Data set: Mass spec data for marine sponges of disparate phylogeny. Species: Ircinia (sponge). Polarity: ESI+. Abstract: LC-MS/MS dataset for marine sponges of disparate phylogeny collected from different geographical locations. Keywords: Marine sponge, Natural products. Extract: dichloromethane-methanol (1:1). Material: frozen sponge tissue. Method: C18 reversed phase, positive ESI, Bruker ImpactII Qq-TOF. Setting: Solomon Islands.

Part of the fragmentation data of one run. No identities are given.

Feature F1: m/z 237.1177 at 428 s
(154.0855 10%)
(165.0542 27%)
(192.1380 6%)
(195.0647 26%)
(235.2290 100%)
(237.1169 5%)

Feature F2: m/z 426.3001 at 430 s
(292.2266 23%)
(293.2302 4%)
(408.2885 4%)
(424.2839 5%)
(426.3002 100%)

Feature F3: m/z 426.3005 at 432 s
(292.2269 19%)
(293.2312 4%)
(320.2222 5%)
(424.2853 4%)
(426.2999 100%)

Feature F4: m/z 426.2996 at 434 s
(292.2272 20%)
(293.2300 4%)
(320.2222 6%)
(424.2851 5%)
(426.3004 100%)

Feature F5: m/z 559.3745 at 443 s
(86.0960 4%)
(541.3630 12%)
(559.3745 100%)

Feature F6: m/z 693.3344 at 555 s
(282.0587 9%)
(433.0833 22%)
(445.0822 5%)
(693.3346 100%)

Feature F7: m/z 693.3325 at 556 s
(184.0713 4%)
(228.0128 3%)
(282.0588 7%)
(433.0840 23%)
(434.0878 4%)
(445.0839 4%)
(693.3351 100%)

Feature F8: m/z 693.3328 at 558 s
(282.0591 10%)
(433.0841 21%)
(434.0870 5%)
(445.0830 4%)
(693.3345 100%)

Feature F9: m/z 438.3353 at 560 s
(69.0697 4%)
(81.0697 4%)
(95.0850 4%)
(115.0862 4%)
(122.0597 3%)
(146.0597 4%)
(147.0681 4%)
(148.0752 5%)
(174.0908 6%)
(176.1064 3%)
(206.0807 4%)
(233.1413 8%)
(438.3368 100%)

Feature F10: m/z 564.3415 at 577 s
(422.3049 8%)
(463.3326 15%)
(464.3352 5%)
(519.3214 11%)
(562.3688 6%)
(564.3436 100%)

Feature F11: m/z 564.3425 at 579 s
(81.0696 4%)
(422.3056 9%)
(463.3331 12%)
(464.3340 5%)
(519.3217 9%)
(562.3666 6%)
(564.3437 100%)

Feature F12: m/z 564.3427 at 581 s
(422.3052 8%)
(463.3318 10%)
(519.3224 11%)
(536.3485 5%)
(564.3434 100%)

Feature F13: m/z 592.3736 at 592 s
(96.0679 8%)
(288.1336 15%)
(300.1335 8%)
(300.1710 6%)
(332.1246 13%)
(333.1292 5%)
(342.1822 5%)
(343.1867 4%)
(344.1243 9%)
(387.1754 5%)
(548.3855 7%)
(592.3740 100%)

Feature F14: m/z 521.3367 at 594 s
(86.0963 8%)
(104.1059 3%)
(124.9996 7%)
(184.0729 100%)
(185.0768 4%)
(203.0823 2%)
(204.0889 11%)
(206.0688 4%)
(217.0964 2%)
(229.0967 2%)
(243.1128 2%)
(261.0865 7%)
(262.0940 7%)
(271.1442 3%)
(273.0864 5%)
(275.1034 3%)
(287.1020 4%)
(288.1091 5%)
(301.1178 6%)
(315.1351 6%)
(316.1411 3%)
(329.1497 4%)
(521.3374 82%)

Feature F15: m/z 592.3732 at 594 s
(96.0686 5%)
(288.1350 10%)
(289.1387 4%)
(300.1347 6%)
(332.1241 14%)
(342.1808 4%)
(344.1232 8%)
(387.1774 4%)
(548.3845 6%)
(592.3746 100%)

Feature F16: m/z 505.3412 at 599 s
(104.1066 7%)
(168.0778 11%)
(184.0727 19%)
(188.0941 18%)
(227.1184 5%)
(246.1006 6%)
(257.0912 6%)
(272.1138 5%)
(285.1227 8%)
(299.1391 12%)
(505.3426 100%)

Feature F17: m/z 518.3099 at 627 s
(104.1065 32%)
(184.0730 89%)
(204.0879 38%)
(215.0807 87%)
(217.0962 42%)
(262.0937 35%)
(273.0865 30%)
(287.1024 45%)
(299.1392 30%)
(301.1170 38%)
(315.1332 27%)
(316.1414 23%)
(503.3275 100%)

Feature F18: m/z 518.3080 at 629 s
(81.0697 31%)
(104.1064 38%)
(184.0726 72%)
(204.0876 59%)
(215.0810 65%)
(217.0975 30%)
(262.0945 59%)
(273.0865 38%)
(287.1022 71%)
(299.1373 46%)
(301.1176 53%)
(315.1336 32%)
(316.1420 38%)
(503.3264 100%)

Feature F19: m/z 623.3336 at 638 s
(81.0698 16%)
(127.0317 82%)
(139.0315 30%)
(156.0582 37%)
(161.0588 89%)
(184.0295 32%)
(198.0693 17%)
(202.0650 16%)
(212.1030 43%)
(243.0659 16%)
(244.0745 50%)
(331.9528 13%)
(364.0959 12%)
(393.9699 20%)
(413.9760 14%)
(415.9720 17%)
(455.9869 18%)
(475.9941 18%)
(477.9905 23%)
(540.0063 52%)
(558.0160 24%)
(621.3817 16%)
(623.3352 100%)

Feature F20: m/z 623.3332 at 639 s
(81.0695 17%)
(127.0319 92%)
(139.0319 25%)
(156.0585 35%)
(161.0589 83%)
(184.0298 28%)
(198.0695 15%)
(202.0635 20%)
(212.1025 47%)
(243.0680 13%)
(244.0744 54%)
(351.9598 11%)
(393.9722 14%)
(415.9720 11%)
(418.1431 10%)
(455.9854 11%)
(475.9930 13%)
(477.9887 22%)
(540.0060 44%)
(558.0164 20%)
(621.3802 13%)
(623.3336 100%)

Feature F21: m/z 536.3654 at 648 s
(184.0729 100%)
(232.1078 9%)
(455.2200 5%)
(456.3485 5%)
(503.3273 15%)
(536.3638 30%)

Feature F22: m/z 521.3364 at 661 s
(184.0724 14%)
(204.0887 9%)
(261.0866 7%)
(262.0952 8%)
(273.0856 5%)
(288.1108 7%)
(301.1174 6%)
(315.1338 7%)
(521.3383 100%)

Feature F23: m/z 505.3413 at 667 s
(245.0910 6%)
(246.0996 13%)
(257.0916 16%)
(258.0937 4%)
(271.1073 23%)
(272.1113 4%)
(283.1445 14%)
(285.1233 11%)
(299.1383 8%)
(300.1465 16%)
(313.1558 4%)
(487.3321 4%)
(505.3430 100%)

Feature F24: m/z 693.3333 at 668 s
(184.0728 14%)
(459.1002 4%)
(488.1377 4%)
(693.3340 100%)

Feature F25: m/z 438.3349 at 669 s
(69.0700 4%)
(81.0696 10%)
(95.0849 6%)
(146.0596 8%)
(148.0748 8%)
(174.0903 6%)
(233.1404 11%)
(438.3367 100%)

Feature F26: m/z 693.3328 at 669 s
(184.0728 19%)
(459.0993 4%)
(471.1368 4%)
(488.1403 4%)
(693.3348 100%)

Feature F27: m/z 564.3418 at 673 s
(69.0698 1%)
(81.0701 3%)
(93.0694 1%)
(95.0848 2%)
(101.0345 1%)
(109.1012 1%)
(161.0596 1%)
(162.0545 45%)
(163.0579 4%)
(164.0700 1%)
(184.0727 4%)
(203.0811 3%)
(204.0878 1%)
(231.0754 1%)
(259.1434 1%)
(273.0512 1%)
(275.0664 1%)
(304.0927 23%)
(305.0974 5%)
(315.1369 1%)
(316.0935 1%)
(360.1546 2%)
(422.3065 3%)
(428.2199 1%)
(463.3320 10%)
(464.3355 3%)
(475.3338 1%)
(493.3425 1%)
(519.3225 7%)
(520.3275 2%)
(536.3475 2%)
(564.3434 100%)

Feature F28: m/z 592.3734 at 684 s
(96.0680 6%)
(184.0726 8%)
(231.0760 6%)
(288.1341 10%)
(300.1351 5%)
(332.1229 12%)
(344.1235 8%)
(548.3867 7%)
(592.3751 100%)

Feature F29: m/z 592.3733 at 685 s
(96.0679 6%)
(184.0726 9%)
(231.0762 5%)
(288.1341 10%)
(300.1326 5%)
(332.1251 13%)
(344.1236 9%)
(387.1783 5%)
(548.3880 7%)
(592.3750 100%)

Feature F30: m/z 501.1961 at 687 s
(105.0366 4%)
(187.0861 9%)
(188.0940 100%)
(189.0971 7%)
(200.0939 10%)
(201.1013 13%)
(202.1092 9%)
(213.1017 17%)
(214.1089 5%)
(227.1173 23%)
(228.1245 7%)
(230.0843 3%)
(241.1330 13%)
(245.0926 3%)
(246.0992 48%)
(247.1034 3%)
(255.1490 20%)
(256.1553 4%)
(257.0920 30%)
(258.0983 6%)
(259.1075 20%)
(260.1124 3%)
(271.1071 19%)
(272.1149 43%)
(273.1201 5%)
(285.1232 47%)
(286.1260 5%)
(299.1386 58%)
(300.1452 21%)
(301.1519 3%)
(313.1540 24%)
(314.1581 4%)
(369.2171 3%)
(381.2173 8%)
(421.2415 6%)
(501.1987 10%)

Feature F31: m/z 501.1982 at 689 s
(187.0863 8%)
(188.0937 100%)
(189.0971 7%)
(200.0937 11%)
(201.1009 10%)
(202.1093 8%)
(213.1014 19%)
(214.1088 3%)
(227.1174 20%)
(228.1239 7%)
(241.1328 12%)
(245.0904 2%)
(246.0992 49%)
(247.1026 5%)
(255.1485 23%)
(256.1536 5%)
(257.0915 31%)
(258.0974 5%)
(259.1070 22%)
(260.1137 3%)
(271.1071 17%)
(272.1149 42%)
(273.1190 5%)
(285.1228 48%)
(286.1273 5%)
(299.1386 52%)
(300.1454 26%)
(301.1508 4%)
(313.1547 25%)
(314.1588 5%)
(325.1551 2%)
(367.2015 2%)
(369.2157 3%)
(381.2176 6%)
(421.2424 5%)
(501.1987 9%)

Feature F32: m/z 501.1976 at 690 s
(187.0862 10%)
(188.0938 100%)
(189.0965 7%)
(200.0935 10%)
(201.1011 12%)
(202.1091 8%)
(213.1021 21%)
(214.1075 4%)
(227.1177 20%)
(228.1238 8%)
(241.1330 13%)
(242.1362 2%)
(245.0918 2%)
(246.0993 46%)
(247.1035 3%)
(255.1486 22%)
(256.1548 5%)
(257.0917 29%)
(258.0974 6%)
(259.1075 22%)
(260.1128 4%)
(271.1071 22%)
(272.1147 43%)
(273.1190 5%)
(285.1227 49%)
(286.1261 6%)
(299.1383 61%)
(300.1453 25%)
(301.1497 4%)
(313.1542 24%)
(314.1584 4%)
(325.1556 2%)
(369.2177 4%)
(381.2173 7%)
(421.2421 6%)
(501.1974 6%)

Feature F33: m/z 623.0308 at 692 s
(127.0324 20%)
(161.0591 30%)
(184.0301 8%)
(212.1021 16%)
(243.0667 10%)
(244.0744 20%)
(477.9895 14%)
(540.0071 44%)
(558.0173 12%)
(623.0333 100%)

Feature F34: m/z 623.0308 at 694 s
(127.0318 22%)
(156.0585 10%)
(161.0594 33%)
(184.0293 15%)
(198.0702 10%)
(212.1024 31%)
(243.0672 20%)
(244.0746 33%)
(415.9721 9%)
(418.1433 8%)
(477.9903 14%)
(540.0067 46%)
(558.0181 13%)
(623.0334 100%)

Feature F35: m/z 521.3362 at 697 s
(184.0726 10%)
(193.0515 6%)
(195.0669 6%)
(235.0259 10%)
(253.0373 8%)
(255.0331 5%)
(262.0945 13%)
(263.0314 7%)
(273.0867 13%)
(287.1026 15%)
(299.1382 13%)
(301.0738 10%)
(301.1180 8%)
(303.0884 7%)
(315.1339 5%)
(316.1407 12%)
(439.2148 36%)
(440.2185 14%)
(441.2107 20%)
(442.2130 5%)
(521.3372 100%)

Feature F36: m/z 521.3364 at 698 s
(184.0725 3%)
(191.0366 2%)
(193.0519 3%)
(195.0673 3%)
(235.0259 3%)
(253.0354 3%)
(261.0866 4%)
(262.0946 11%)
(263.0317 2%)
(273.0865 12%)
(287.1026 16%)
(288.1062 3%)
(299.1390 10%)
(300.1411 2%)
(301.0729 4%)
(301.1185 7%)
(303.0850 2%)
(315.1341 4%)
(316.1413 10%)
(317.1447 2%)
(329.1495 3%)
(439.2144 15%)
(440.2169 5%)
(441.2099 6%)
(442.2125 2%)
(521.3374 100%)

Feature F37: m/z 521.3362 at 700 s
(184.0731 3%)
(191.0354 2%)
(195.0671 3%)
(235.0259 3%)
(253.0366 3%)
(261.0857 4%)
(262.0944 11%)
(263.0316 2%)
(273.0869 11%)
(275.1030 2%)
(287.1021 17%)
(288.1063 3%)
(299.1391 12%)
(300.1431 2%)
(301.0728 4%)
(301.1184 8%)
(303.0867 2%)
(315.1335 5%)
(316.1414 10%)
(317.1446 3%)
(329.1492 3%)
(439.2150 14%)
(440.2158 5%)
(441.2104 7%)
(442.2123 2%)
(519.3597 9%)
(521.3374 100%)

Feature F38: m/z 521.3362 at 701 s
(184.0720 3%)
(191.0358 3%)
(193.0524 2%)
(195.0678 3%)
(202.1108 3%)
(215.0815 2%)
(235.0264 3%)
(237.0219 2%)
(253.0369 4%)
(257.1280 2%)
(260.1141 2%)
(261.0869 4%)
(262.0952 12%)
(263.0317 3%)
(273.0863 12%)
(273.1238 2%)
(274.0898 2%)
(275.1030 2%)
(287.1026 19%)
(288.1049 3%)
(299.1392 12%)
(300.1417 3%)
(301.0722 4%)
(301.1180 9%)
(303.0841 2%)
(315.1344 5%)
(316.1417 13%)
(317.1451 2%)
(329.1496 3%)
(439.2143 14%)
(440.2177 5%)
(441.2107 7%)
(442.2139 2%)
(519.3589 15%)
(521.3378 100%)

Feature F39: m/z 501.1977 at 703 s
(187.0865 6%)
(188.0938 100%)
(189.0969 7%)
(200.0940 12%)
(201.1022 11%)
(202.1086 7%)
(213.1016 17%)
(227.1176 19%)
(228.1246 5%)
(241.1322 12%)
(246.0998 44%)
(255.1487 19%)
(257.0920 25%)
(258.0975 7%)
(259.1071 19%)
(271.1069 18%)
(272.1151 40%)
(273.1197 7%)
(285.1237 38%)
(286.1273 6%)
(299.1389 56%)
(300.1451 21%)
(313.1559 19%)
(381.2179 7%)
(421.2420 13%)
(422.2462 6%)
(501.1983 24%)

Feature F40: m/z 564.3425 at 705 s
(184.0732 10%)
(422.3073 6%)
(463.3316 13%)
(464.3349 5%)
(519.3217 12%)
(562.3822 5%)
(564.3438 100%)
